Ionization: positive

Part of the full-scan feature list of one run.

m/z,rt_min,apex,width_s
365.133,3.97,2.2e1,4
186.957,3.97,2.0e1,9
334.144,3.98,3.1e1,2
552.295,3.98,2.8e1,4
291.168,3.99,8.8e1,4
175.146,3.99,5.5e1,4
558.254,4.00,2.3e1,4
338.051,4.01,2.3e1,5
128.951,4.02,3.6e1,13
411.197,4.03,7.8e1,3
371.200,4.03,6.1e1,3
227.163,4.03,4.3e1,4
353.189,4.03,3.7e1,3
660.796,4.03,4.3e1,2
352.160,4.03,4.2e1,4
443.126,4.03,3.6e1,4
263.136,4.03,2.8e1,4
109.064,4.03,2.2e1,3
272.112,4.04,8.0e1,2
113.963,4.04,4.1e1,18
664.071,4.05,3.6e1,3
432.276,4.05,2.9e1,2
618.062,4.06,5.0e1,3
956.124,4.07,8.8e1,2
445.107,4.07,2.5e1,4
926.185,4.07,2.1e1,3
1294.190,4.08,5.1e1,2
434.010,4.08,8.9e1,3
735.055,4.08,2.1e1,3
612.154,4.09,8.8e1,4
699.114,4.09,7.8e1,3
788.234,4.09,5.4e1,3
431.247,4.09,2.3e1,5
361.050,4.10,4.8e1,4
158.960,4.11,5.5e1,7
465.101,4.11,2.1e1,4
151.039,4.13,5.0e1,2
447.095,4.13,4.6e1,3
481.079,4.13,3.5e1,4
141.961,4.13,2.1e1,4
